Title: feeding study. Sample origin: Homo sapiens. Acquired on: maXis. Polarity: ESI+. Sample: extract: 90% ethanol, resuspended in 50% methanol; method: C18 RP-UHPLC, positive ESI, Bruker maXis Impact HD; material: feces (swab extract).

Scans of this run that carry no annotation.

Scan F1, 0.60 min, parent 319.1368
319.1367 <999>,
317.1696 <54>,
317.1215 <122>,
261.0894 <125>,
259.1310 <63>,
258.1373 <63>,
258.0639 <56>,
152.0298 <58>,
128.1007 <55>,
123.0805 <89>,
115.0750 <57>,
100.0747 <103>,
96.0429 <53>,
86.0955 <54>

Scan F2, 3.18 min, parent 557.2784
557.2771 <999>,
555.2733 <26>,
347.9995 <29>,
320.1258 <30>,
315.0684 <35>,
309.0887 <52>,
283.1482 <70>,
267.1182 <42>,
239.0584 <26>,
213.0410 <30>

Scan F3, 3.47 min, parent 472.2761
469.1757 <297>,
324.0961 <332>,
297.1264 <447>,
287.1247 <328>,
265.1030 <471>,
234.1232 <433>,
229.1582 <290>,
213.1213 <293>,
199.0998 <353>,
184.0719 <339>,
133.0863 <999>,
129.0538 <300>,
111.0447 <412>,
99.0452 <325>

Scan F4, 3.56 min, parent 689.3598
689.3614 <999>,
687.3433 <197>,
622.0227 <46>,
522.9634 <50>,
521.2514 <47>,
369.1530 <49>

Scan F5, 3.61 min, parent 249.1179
249.1152 <359>,
233.0723 <659>,
227.1056 <242>,
207.0561 <719>,
189.0444 <709>,
183.0807 <344>,
163.0286 <672>,
161.0647 <576>,
159.0818 <163>,
148.0585 <172>,
145.0176 <999>,
139.0540 <234>,
124.9917 <147>,
100.9918 <436>

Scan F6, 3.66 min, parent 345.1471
345.1435 <999>,
256.0541 <77>,
207.0531 <276>,
206.0424 <75>,
204.0652 <646>,
195.1032 <69>,
192.0806 <72>,
180.1038 <73>,
166.0477 <60>,
163.0786 <85>,
159.0955 <53>,
146.0612 <130>,
123.0424 <62>,
105.0360 <111>

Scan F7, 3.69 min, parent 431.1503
303.1173 <34>,
279.1156 <32>,
238.1076 <35>,
237.1050 <224>,
221.0814 <41>,
220.0784 <291>,
195.1017 <81>,
194.0985 <432>,
193.0867 <156>,
192.0829 <999>

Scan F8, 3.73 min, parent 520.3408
504.3210 <31>,
503.3141 <152>,
221.1417 <53>,
178.1180 <31>,
177.1143 <375>,
175.0997 <33>,
134.0908 <67>,
133.0880 <999>,
131.0723 <59>,
103.0399 <67>,
90.0647 <54>,
89.0615 <711>,
87.0459 <77>

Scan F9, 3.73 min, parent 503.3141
501.3091 <34>,
500.2995 <46>,
424.3323 <56>,
423.3300 <274>,
294.2443 <37>,
178.1169 <30>,
177.1147 <217>,
175.0980 <37>,
134.0926 <85>,
133.0877 <999>,
131.0721 <35>,
90.0649 <63>,
89.0615 <893>,
87.0454 <72>

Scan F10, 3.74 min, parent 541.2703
541.2750 <112>,
539.2751 <999>,
482.2717 <30>,
481.2693 <138>

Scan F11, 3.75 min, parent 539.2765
539.2764 <999>,
483.2772 <6>,
482.2751 <36>,
481.2700 <167>,
279.1263 <6>,
87.0465 <6>

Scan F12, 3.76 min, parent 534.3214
481.2720 <871>,
293.1443 <106>,
277.1131 <107>,
267.1303 <114>,
265.1473 <131>,
235.1168 <132>,
177.1160 <105>,
147.0658 <116>,
133.0884 <655>,
131.0718 <115>,
103.0754 <138>,
103.0406 <999>,
89.0618 <523>,
87.0463 <209>

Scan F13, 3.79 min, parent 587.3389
585.2999 <999>,
287.1534 <80>,
195.1268 <75>,
177.1154 <175>,
173.0845 <106>,
155.0731 <292>,
133.0884 <659>,
131.0732 <90>,
129.0577 <71>,
125.0626 <90>,
111.0464 <181>,
99.0462 <172>,
89.0613 <412>,
87.0459 <225>

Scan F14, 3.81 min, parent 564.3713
548.3467 <46>,
547.3434 <171>,
293.0956 <69>,
265.1708 <32>,
221.1438 <82>,
178.1190 <38>,
177.1159 <375>,
175.1006 <52>,
134.0924 <74>,
133.0887 <999>,
131.0729 <41>,
89.0619 <583>,
87.0462 <57>

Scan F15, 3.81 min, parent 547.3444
221.1431 <37>,
178.1184 <37>,
177.1158 <318>,
134.0927 <84>,
133.0888 <999>,
131.0737 <54>,
90.0653 <43>,
89.0621 <834>,
87.0465 <86>

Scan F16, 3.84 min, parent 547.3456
293.0962 <45>,
267.1641 <47>,
267.1230 <31>,
178.1189 <41>,
177.1165 <310>,
175.0351 <31>,
134.0921 <103>,
133.0890 <999>,
131.0731 <43>,
107.0723 <42>,
90.0664 <37>,
89.0623 <969>,
87.0472 <121>

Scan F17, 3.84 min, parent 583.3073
583.3068 <999>,
527.3088 <5>,
526.3038 <27>,
525.3012 <100>,
267.1620 <16>

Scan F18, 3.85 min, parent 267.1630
267.1625 <999>,
265.1969 <39>,
250.1524 <23>,
249.1516 <71>,
247.1879 <41>,
210.0958 <55>,
209.0846 <23>,
196.0785 <26>,
182.1005 <48>,
181.0907 <25>,
180.0846 <233>,
130.0669 <34>,
123.0838 <31>,
121.1032 <23>

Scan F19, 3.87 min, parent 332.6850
236.1134 <52>,
225.1442 <76>,
211.1354 <135>,
210.1332 <999>,
208.1173 <62>,
196.1165 <53>,
195.1101 <63>,
181.0929 <53>,
156.0856 <75>,
131.0522 <71>,
130.0674 <54>,
120.0839 <329>,
107.0517 <82>,
103.0567 <152>

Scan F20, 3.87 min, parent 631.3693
631.3609 <97>,
629.3295 <506>,
177.1170 <334>,
173.0852 <144>,
155.0744 <440>,
137.0633 <92>,
134.0923 <99>,
133.0893 <999>,
131.0736 <93>,
125.0627 <138>,
111.0465 <201>,
99.0472 <270>,
89.0623 <726>,
87.0466 <303>

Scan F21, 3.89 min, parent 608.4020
608.4008 <57>,
592.3783 <62>,
591.3746 <204>,
309.1979 <34>,
265.1719 <51>,
221.1444 <105>,
178.1202 <42>,
177.1167 <443>,
175.1016 <46>,
134.0927 <81>,
133.0896 <999>,
131.0734 <44>,
89.0624 <494>,
87.0467 <53>

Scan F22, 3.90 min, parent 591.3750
221.1458 <53>,
178.1204 <34>,
177.1167 <328>,
175.1008 <41>,
134.0928 <66>,
133.0895 <999>,
131.0743 <59>,
90.0656 <35>,
89.0625 <766>,
87.0466 <76>

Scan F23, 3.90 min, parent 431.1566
254.1059 <32>,
253.1039 <173>,
238.1114 <97>,
237.1083 <578>,
236.0770 <448>,
216.1294 <69>,
210.0969 <129>,
209.0850 <42>,
208.0811 <338>,
195.1046 <149>,
194.1018 <999>,
193.0907 <50>,
192.0858 <196>,
180.0859 <96>

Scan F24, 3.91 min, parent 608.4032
608.4019 <49>,
592.3771 <45>,
591.3756 <174>,
265.1728 <32>,
221.1446 <81>,
178.1213 <38>,
177.1173 <425>,
175.1014 <52>,
134.0931 <61>,
133.0899 <999>,
131.0742 <59>,
103.0422 <51>,
89.0628 <609>,
87.0470 <60>

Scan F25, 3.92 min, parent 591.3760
178.1192 <35>,
177.1167 <343>,
175.1014 <51>,
134.0944 <56>,
133.0898 <999>,
131.0752 <51>,
89.0627 <702>,
87.0466 <107>

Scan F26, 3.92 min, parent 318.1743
301.1637 <576>,
283.1509 <308>,
270.2146 <430>,
257.1724 <380>,
252.2030 <374>,
246.1438 <356>,
241.1039 <482>,
196.1032 <348>,
195.0968 <260>,
189.0494 <296>,
180.1059 <664>,
150.0957 <999>,
136.0805 <305>,
124.0781 <489>

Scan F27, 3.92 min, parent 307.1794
305.1675 <32>,
182.0861 <40>,
166.0890 <83>,
165.0785 <82>,
164.0754 <999>,
152.0743 <56>,
139.0986 <36>,
138.0958 <437>,
137.0829 <41>,
136.0798 <767>,
126.0936 <30>,
124.0794 <153>,
95.0873 <31>,
89.0632 <31>

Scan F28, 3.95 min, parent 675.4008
675.3922 <146>,
673.3611 <961>,
261.1407 <98>,
199.1026 <124>,
177.1173 <304>,
173.0859 <174>,
155.0744 <394>,
133.0900 <999>,
131.0740 <128>,
125.0638 <120>,
111.0479 <177>,
99.0475 <244>,
89.0629 <599>,
87.0474 <250>

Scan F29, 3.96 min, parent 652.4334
652.4340 <87>,
636.4095 <77>,
635.4059 <216>,
309.2010 <42>,
265.1732 <44>,
221.1454 <104>,
178.1221 <49>,
177.1180 <457>,
175.1023 <60>,
134.0938 <75>,
133.0903 <999>,
131.0751 <55>,
89.0630 <487>,
87.0472 <55>

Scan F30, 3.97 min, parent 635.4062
221.1454 <44>,
178.1223 <31>,
177.1182 <328>,
175.1030 <57>,
134.0937 <69>,
133.0905 <999>,
131.0743 <58>,
90.0666 <37>,
89.0630 <677>,
87.0472 <82>

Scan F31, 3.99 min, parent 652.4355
652.4348 <92>,
636.4111 <55>,
635.4081 <172>,
265.1730 <42>,
237.1112 <48>,
221.1462 <90>,
177.1186 <468>,
175.1036 <62>,
134.0938 <78>,
133.0908 <999>,
131.0748 <69>,
103.0427 <75>,
89.0634 <549>,
87.0475 <59>

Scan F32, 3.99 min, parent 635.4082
507.2738 <63>,
385.2337 <139>,
381.2009 <64>,
379.1931 <179>,
277.1036 <76>,
237.1096 <161>,
221.1463 <66>,
177.1188 <321>,
175.1029 <74>,
134.0947 <81>,
133.0907 <999>,
131.0749 <88>,
89.0632 <785>,
87.0477 <70>

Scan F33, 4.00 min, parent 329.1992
293.0694 <215>,
255.1290 <757>,
227.0684 <303>,
213.1090 <239>,
197.0844 <211>,
195.1065 <318>,
194.1028 <999>,
192.0883 <442>,
180.0855 <213>,
177.1189 <458>,
137.1027 <266>,
133.0892 <468>,
123.0462 <365>,
89.0628 <923>

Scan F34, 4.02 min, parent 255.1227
195.1072 <123>,
194.1040 <999>,
193.0956 <129>,
192.0884 <219>,
179.0800 <44>

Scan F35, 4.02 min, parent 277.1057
277.1053 <999>,
237.1192 <71>,
196.0763 <66>,
195.1083 <58>,
194.1044 <290>,
193.0908 <83>,
192.0900 <184>,
173.1066 <61>,
147.0377 <66>,
123.0824 <86>,
121.0921 <69>,
109.0690 <61>,
96.0595 <64>,
69.0726 <70>

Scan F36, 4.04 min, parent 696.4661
696.4648 <139>,
680.4399 <85>,
679.4370 <256>,
309.2028 <38>,
265.1757 <50>,
221.1479 <110>,
178.1224 <44>,
177.1192 <439>,
175.1036 <69>,
134.0948 <57>,
133.0913 <999>,
131.0756 <73>,
89.0637 <495>,
87.0481 <53>

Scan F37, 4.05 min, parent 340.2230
194.1032 <64>,
184.1409 <49>,
177.1191 <133>,
133.0912 <420>,
124.0842 <80>,
111.0480 <34>,
102.0721 <116>,
90.0675 <39>,
89.0638 <999>,
87.0482 <95>,
80.0593 <98>,
73.0318 <469>,
71.0533 <40>

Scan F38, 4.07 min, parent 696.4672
696.4667 <107>,
680.4418 <84>,
679.4403 <184>,
265.1765 <57>,
221.1482 <122>,
178.1235 <46>,
177.1194 <430>,
175.1033 <87>,
134.0944 <79>,
133.0915 <999>,
131.0752 <78>,
103.0437 <103>,
89.0639 <448>,
87.0480 <66>

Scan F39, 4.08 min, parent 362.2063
362.2074 <235>,
360.2443 <51>,
360.1957 <44>,
359.7004 <44>,
277.1082 <50>,
203.0514 <178>,
202.0583 <164>,
201.0546 <999>,
193.0823 <56>,
185.0792 <64>,
166.0846 <589>,
165.0768 <190>,
133.0913 <52>,
89.0640 <104>

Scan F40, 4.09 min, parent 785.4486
785.4485 <999>,
133.0915 <7>,
89.0644 <6>

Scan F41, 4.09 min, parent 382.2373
359.7003 <202>,
359.1987 <471>,
321.1357 <239>,
277.1078 <577>,
251.0919 <422>,
240.1229 <213>,
233.0805 <707>,
218.1078 <215>,
207.0633 <345>,
196.0942 <291>,
189.0512 <336>,
177.1199 <500>,
133.0916 <999>,
89.0637 <955>

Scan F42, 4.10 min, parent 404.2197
404.2188 <999>,
401.7133 <120>,
401.2112 <70>,
393.2232 <101>,
391.2169 <140>,
375.2122 <101>,
349.2008 <99>,
347.1828 <66>,
331.1854 <86>,
305.1666 <112>,
133.0919 <81>,
111.0472 <88>,
99.0483 <89>,
89.0637 <91>

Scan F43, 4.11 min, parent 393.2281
393.2228 <573>,
391.2165 <764>,
375.2137 <585>,
349.2042 <450>,
303.1552 <475>,
195.0654 <429>,
193.0719 <473>,
175.0613 <380>,
133.0924 <621>,
120.0520 <577>,
111.0472 <849>,
99.0495 <414>,
89.0633 <999>,
87.0480 <386>

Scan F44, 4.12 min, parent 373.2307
354.2800 <50>,
305.1687 <35>,
303.1564 <50>,
221.1476 <45>,
217.1154 <53>,
177.1194 <317>,
144.0822 <72>,
134.0955 <38>,
133.0920 <733>,
102.0733 <62>,
90.0672 <47>,
89.0644 <999>,
87.0496 <34>,
73.0326 <85>

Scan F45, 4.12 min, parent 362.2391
216.1316 <77>,
201.0553 <109>,
198.1210 <58>,
177.1223 <126>,
166.0886 <107>,
133.0919 <511>,
124.0853 <70>,
120.0875 <49>,
102.0721 <200>,
90.0679 <65>,
89.0640 <999>,
87.0483 <79>,
80.0588 <148>,
73.0325 <301>

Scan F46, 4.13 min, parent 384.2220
384.2215 <999>,
382.2142 <50>,
381.7150 <124>,
278.1093 <35>,
277.1072 <38>,
258.1464 <119>,
257.1396 <44>,
251.0911 <35>,
233.0801 <66>,
207.0638 <56>,
189.0515 <47>,
177.1214 <81>,
133.0915 <145>,
89.0639 <200>

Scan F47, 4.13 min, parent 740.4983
740.4993 <150>,
724.4755 <61>,
723.4744 <185>,
309.2043 <46>,
221.1480 <109>,
178.1225 <39>,
177.1200 <463>,
175.1042 <78>,
134.0957 <84>,
133.0920 <999>,
131.0770 <78>,
103.0444 <53>,
89.0640 <371>,
87.0479 <67>

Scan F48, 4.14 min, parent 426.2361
426.2356 <999>,
423.7283 <64>,
423.2268 <91>,
419.2461 <42>,
393.2288 <59>,
391.2122 <62>,
375.2165 <35>,
349.2012 <41>,
347.1858 <51>,
305.1718 <38>,
233.0823 <42>,
133.0917 <33>,
99.0488 <54>,
89.0640 <44>

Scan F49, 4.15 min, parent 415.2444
393.2285 <605>,
391.2136 <733>,
375.2170 <419>,
349.2001 <567>,
347.1856 <584>,
331.1900 <362>,
305.1728 <389>,
303.1566 <239>,
233.0889 <509>,
133.0925 <714>,
111.0488 <368>,
99.0495 <625>,
89.0648 <999>,
87.0491 <446>

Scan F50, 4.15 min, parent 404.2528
381.2152 <412>,
277.1095 <383>,
251.0931 <246>,
240.1244 <221>,
233.0831 <474>,
218.1096 <237>,
189.0516 <226>,
177.1210 <550>,
144.0839 <229>,
133.0926 <999>,
111.0501 <228>,
99.0492 <171>,
89.0646 <836>,
87.0490 <243>

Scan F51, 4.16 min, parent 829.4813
829.4805 <999>,
177.1207 <8>,
133.0923 <18>,
89.0638 <9>

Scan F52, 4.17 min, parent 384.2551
177.1212 <171>,
134.0958 <38>,
133.0927 <636>,
124.0869 <154>,
111.0804 <34>,
102.0731 <199>,
90.0682 <43>,
89.0646 <999>,
87.0486 <128>,
80.0591 <141>,
73.0327 <390>

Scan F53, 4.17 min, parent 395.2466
391.2144 <49>,
375.2205 <46>,
287.1616 <48>,
221.1477 <52>,
199.1041 <43>,
177.1212 <397>,
144.0840 <87>,
133.0926 <829>,
131.0767 <58>,
102.0730 <85>,
89.0643 <999>,
87.0491 <96>,
80.0588 <56>,
73.0328 <60>

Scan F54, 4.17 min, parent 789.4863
789.4860 <999>,
786.4581 <8>,
133.0929 <12>,
89.0644 <6>

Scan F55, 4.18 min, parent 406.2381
406.2380 <999>,
404.2309 <30>,
403.7304 <104>,
403.2293 <62>,
277.1097 <36>,
251.0939 <33>,
240.1251 <23>,
233.0839 <49>,
207.0638 <27>,
189.0520 <23>,
177.1203 <61>,
163.0359 <21>,
133.0930 <107>,
89.0647 <130>

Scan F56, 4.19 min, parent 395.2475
393.2316 <59>,
375.2156 <69>,
349.2104 <46>,
331.1918 <49>,
221.1505 <43>,
177.1217 <353>,
144.0846 <90>,
133.0929 <660>,
124.0858 <42>,
102.0732 <90>,
89.0651 <999>,
87.0489 <114>,
80.0582 <63>,
73.0343 <54>

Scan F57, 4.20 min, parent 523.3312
520.2909 <228>,
287.1637 <93>,
243.1346 <170>,
239.1611 <104>,
199.1073 <138>,
177.1220 <300>,
155.0794 <222>,
137.0673 <165>,
134.0964 <98>,
133.0934 <999>,
111.0502 <187>,
95.0556 <96>,
89.0649 <859>,
87.0487 <196>

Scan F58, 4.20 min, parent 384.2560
348.2328 <104>,
259.1461 <130>,
258.1513 <454>,
194.1286 <92>,
182.0822 <92>,
177.1219 <157>,
164.0817 <84>,
133.0927 <540>,
124.0868 <156>,
102.0723 <239>,
89.0650 <999>,
87.0493 <135>,
80.0597 <118>,
73.0329 <299>

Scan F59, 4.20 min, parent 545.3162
545.3147 <999>,
543.3094 <92>,
542.8070 <208>,
542.3058 <289>,
520.2925 <35>,
437.2599 <52>,
393.2298 <67>,
349.2022 <52>,
305.1729 <38>,
261.1449 <38>,
177.1222 <35>,
155.0786 <30>,
133.0931 <107>,
89.0648 <80>

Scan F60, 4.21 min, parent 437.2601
437.2598 <606>,
435.2406 <731>,
393.2309 <699>,
391.2138 <569>,
349.2023 <550>,
347.1896 <321>,
305.1742 <398>,
177.1213 <370>,
155.0782 <316>,
133.0931 <828>,
111.0498 <633>,
99.0494 <474>,
89.0649 <999>,
87.0489 <357>

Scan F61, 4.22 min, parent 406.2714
177.1219 <157>,
146.1015 <31>,
133.0935 <583>,
124.0879 <121>,
111.0798 <34>,
102.0737 <213>,
90.0678 <54>,
89.0652 <999>,
87.0493 <137>,
80.0594 <132>,
73.0332 <283>

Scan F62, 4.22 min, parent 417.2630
391.2137 <46>,
221.1502 <84>,
177.1224 <387>,
144.0847 <92>,
134.0976 <49>,
133.0934 <886>,
131.0778 <41>,
124.0877 <71>,
102.0732 <87>,
90.0686 <46>,
89.0651 <999>,
87.0493 <101>,
80.0595 <45>,
73.0334 <74>

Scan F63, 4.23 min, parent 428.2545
428.2544 <999>,
426.2454 <33>,
425.7478 <97>,
425.2453 <95>,
403.7342 <17>,
403.2305 <19>,
277.1116 <28>,
251.0946 <24>,
233.0831 <33>,
207.0652 <15>,
177.1218 <63>,
144.0851 <31>,
133.0932 <98>,
89.0651 <95>

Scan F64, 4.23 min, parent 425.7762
403.2317 <211>,
321.1403 <142>,
277.1116 <282>,
251.0947 <181>,
240.1254 <188>,
233.0828 <320>,
221.1510 <121>,
218.1109 <140>,
207.0657 <119>,
189.0550 <129>,
177.1221 <518>,
144.0850 <175>,
133.0934 <999>,
89.0653 <914>

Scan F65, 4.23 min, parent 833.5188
833.5190 <999>,
830.4915 <9>,
133.0937 <13>,
89.0651 <8>

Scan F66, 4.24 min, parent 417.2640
375.2203 <56>,
199.1063 <47>,
177.1219 <391>,
144.0852 <90>,
134.0972 <66>,
133.0937 <818>,
131.0766 <80>,
124.0876 <77>,
102.0740 <101>,
90.0678 <50>,
89.0654 <999>,
87.0496 <113>,
80.0594 <55>,
73.0331 <76>

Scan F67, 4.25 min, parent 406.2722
233.0884 <52>,
177.1228 <192>,
166.1003 <42>,
134.0958 <60>,
133.0930 <752>,
131.0797 <40>,
124.0880 <211>,
111.0801 <35>,
102.0734 <271>,
90.0677 <60>,
89.0650 <999>,
87.0497 <151>,
80.0601 <106>,
73.0330 <302>

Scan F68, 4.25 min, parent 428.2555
428.2555 <999>,
426.2444 <65>,
425.7482 <108>,
425.2451 <118>,
301.1357 <56>,
277.1133 <27>,
251.0974 <32>,
233.0849 <46>,
177.1218 <94>,
144.0854 <25>,
133.0942 <194>,
124.0877 <21>,
89.0652 <168>,
87.0491 <28>

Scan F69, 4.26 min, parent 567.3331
567.3314 <999>,
565.3254 <86>,
564.8247 <161>,
564.3232 <233>,
437.2627 <62>,
393.2323 <59>,
349.2040 <45>,
305.1744 <32>,
261.1456 <33>,
217.1171 <34>,
177.1224 <42>,
155.0793 <41>,
133.0937 <147>,
89.0652 <113>

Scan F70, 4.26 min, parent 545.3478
542.8102 <117>,
542.3093 <156>,
287.1646 <80>,
243.1365 <112>,
199.1090 <80>,
195.1341 <82>,
177.1221 <259>,
155.0790 <113>,
137.0677 <144>,
133.0938 <999>,
111.0499 <183>,
99.0499 <100>,
89.0653 <818>,
87.0497 <208>

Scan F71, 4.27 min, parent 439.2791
221.1516 <99>,
178.1267 <42>,
177.1230 <470>,
144.0855 <140>,
134.0976 <59>,
133.0940 <988>,
131.0779 <57>,
124.0883 <85>,
102.0737 <115>,
90.0695 <51>,
89.0654 <999>,
87.0497 <103>,
80.0599 <66>,
73.0335 <73>

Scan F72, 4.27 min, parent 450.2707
450.2707 <999>,
448.2626 <33>,
447.7636 <93>,
447.2625 <135>,
425.2481 <17>,
277.1135 <22>,
251.0949 <16>,
233.0848 <24>,
221.1512 <14>,
177.1229 <57>,
166.1002 <15>,
144.0853 <30>,
133.0940 <94>,
89.0655 <90>

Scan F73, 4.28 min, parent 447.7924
425.7497 <114>,
425.2473 <177>,
277.1139 <190>,
251.0958 <153>,
240.1257 <100>,
233.0835 <193>,
221.1524 <133>,
218.1124 <101>,
196.0974 <115>,
177.1229 <565>,
166.0998 <134>,
144.0856 <250>,
133.0942 <999>,
89.0655 <860>

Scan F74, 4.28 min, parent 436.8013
435.2453 <79>,
391.2151 <43>,
375.2199 <46>,
221.1509 <79>,
177.1226 <470>,
144.0854 <120>,
134.0968 <47>,
133.0940 <999>,
124.0883 <88>,
102.0739 <120>,
89.0656 <972>,
87.0496 <82>,
80.0600 <86>,
73.0332 <74>

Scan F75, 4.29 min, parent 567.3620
564.8254 <116>,
564.3254 <180>,
287.1654 <96>,
243.1380 <112>,
239.1632 <88>,
199.1084 <104>,
195.1337 <97>,
177.1225 <291>,
155.0790 <201>,
137.0680 <122>,
133.0939 <999>,
111.0505 <156>,
89.0655 <790>,
87.0494 <181>

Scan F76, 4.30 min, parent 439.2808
437.2618 <45>,
221.1522 <75>,
177.1236 <379>,
144.0860 <99>,
134.0971 <43>,
133.0939 <887>,
131.0791 <44>,
124.0884 <85>,
102.0743 <110>,
90.0691 <65>,
89.0657 <999>,
87.0495 <96>,
80.0601 <47>,
73.0337 <101>

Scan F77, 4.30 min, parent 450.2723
450.2719 <999>,
448.2628 <34>,
447.7653 <92>,
447.2641 <122>,
425.2483 <18>,
277.1143 <25>,
251.0978 <15>,
233.0848 <33>,
221.1512 <21>,
177.1232 <72>,
166.1003 <19>,
144.0854 <29>,
133.0943 <118>,
89.0658 <97>

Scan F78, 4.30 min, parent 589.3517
589.3494 <999>,
587.3420 <64>,
586.8427 <143>,
586.3411 <252>,
481.2924 <38>,
437.2639 <49>,
393.2335 <46>,
177.1230 <75>,
155.0802 <46>,
137.0683 <38>,
133.0943 <238>,
111.0513 <44>,
89.0657 <176>,
87.0502 <40>

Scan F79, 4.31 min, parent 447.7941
425.2486 <101>,
277.1148 <141>,
221.1520 <95>,
177.1236 <556>,
144.0862 <162>,
133.0941 <999>,
131.0789 <93>,
124.0898 <115>,
103.0456 <190>,
102.0745 <253>,
89.0658 <992>,
87.0503 <124>,
80.0598 <120>,
73.0332 <135>

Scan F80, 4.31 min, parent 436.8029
435.2428 <106>,
233.0840 <77>,
221.1516 <123>,
177.1233 <288>,
144.0856 <75>,
134.0995 <136>,
133.0949 <884>,
124.0878 <175>,
103.0454 <154>,
102.0740 <150>,
89.0657 <999>,
87.0502 <155>,
80.0610 <122>,
73.0335 <152>

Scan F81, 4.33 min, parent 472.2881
472.2881 <999>,
470.2809 <29>,
469.7817 <75>,
469.2793 <103>,
447.2643 <12>,
277.1146 <11>,
233.0848 <11>,
221.1532 <15>,
218.1140 <10>,
177.1240 <55>,
166.1011 <15>,
144.0864 <28>,
133.0948 <80>,
89.0662 <64>

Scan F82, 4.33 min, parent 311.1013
311.1013 <150>,
245.1194 <119>,
230.0948 <48>,
218.0374 <101>,
173.0699 <85>,
157.0900 <56>,
156.0871 <999>,
156.0217 <364>,
155.0789 <68>,
154.0715 <107>,
141.0626 <40>,
127.0584 <39>,
108.0516 <370>,
92.0560 <162>

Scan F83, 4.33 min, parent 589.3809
586.8428 <129>,
586.3411 <146>,
243.1377 <102>,
239.1637 <90>,
199.1102 <108>,
195.1351 <109>,
177.1238 <287>,
155.0808 <209>,
137.0692 <115>,
134.0980 <85>,
133.0949 <999>,
111.0510 <151>,
89.0660 <842>,
87.0504 <190>

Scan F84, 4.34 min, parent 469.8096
447.2658 <165>,
345.2013 <158>,
344.1963 <854>,
343.1884 <198>,
285.1781 <183>,
277.1160 <139>,
233.0849 <128>,
221.1526 <150>,
218.1133 <97>,
177.1240 <537>,
166.1008 <107>,
144.0869 <269>,
133.0948 <999>,
89.0660 <824>

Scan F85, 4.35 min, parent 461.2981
317.1716 <57>,
221.1534 <82>,
177.1241 <400>,
166.1022 <54>,
144.0865 <135>,
134.0988 <67>,
133.0950 <864>,
124.0889 <92>,
102.0754 <104>,
90.0700 <46>,
89.0662 <999>,
87.0506 <107>,
80.0602 <58>,
73.0346 <69>

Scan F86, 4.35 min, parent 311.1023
311.1024 <142>,
245.1203 <112>,
230.0952 <50>,
218.0377 <91>,
173.0701 <92>,
157.0908 <70>,
156.0874 <999>,
156.0220 <373>,
155.0791 <71>,
154.0715 <110>,
141.0633 <47>,
127.0589 <43>,
108.0521 <423>,
92.0561 <189>

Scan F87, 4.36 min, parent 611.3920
609.3610 <141>,
608.8602 <229>,
608.3580 <374>,
437.2664 <102>,
287.1688 <100>,
243.1390 <108>,
199.1100 <113>,
177.1246 <323>,
155.0810 <151>,
137.0692 <104>,
133.0950 <999>,
111.0518 <148>,
89.0662 <720>,
87.0505 <165>

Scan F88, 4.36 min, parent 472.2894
472.2892 <999>,
470.2780 <32>,
469.7820 <70>,
469.2811 <113>,
221.1526 <27>,
177.1245 <143>,
144.0867 <43>,
133.0951 <369>,
124.0889 <72>,
102.0745 <106>,
89.0662 <275>,
87.0503 <28>,
80.0604 <37>,
73.0340 <50>

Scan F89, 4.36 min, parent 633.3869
633.3817 <999>,
631.8770 <27>,
631.3761 <83>,
630.8748 <160>,
630.3733 <262>,
525.3248 <23>,
481.2952 <42>,
437.2663 <41>,
393.2370 <44>,
349.2076 <33>,
305.1781 <31>,
261.1490 <26>,
133.0950 <70>,
89.0664 <51>

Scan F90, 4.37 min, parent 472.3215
345.2005 <65>,
177.1246 <265>,
155.1103 <65>,
146.1040 <61>,
134.0992 <71>,
133.0957 <919>,
124.0896 <217>,
111.0814 <58>,
102.0751 <278>,
90.0701 <63>,
89.0665 <999>,
87.0507 <142>,
80.0609 <195>,
73.0343 <251>

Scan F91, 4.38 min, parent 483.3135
221.1548 <102>,
178.1282 <49>,
177.1248 <487>,
166.1017 <62>,
156.0873 <43>,
144.0871 <159>,
134.0986 <67>,
133.0956 <999>,
124.0897 <106>,
102.0752 <127>,
89.0664 <831>,
87.0508 <88>,
80.0609 <57>,
73.0342 <61>
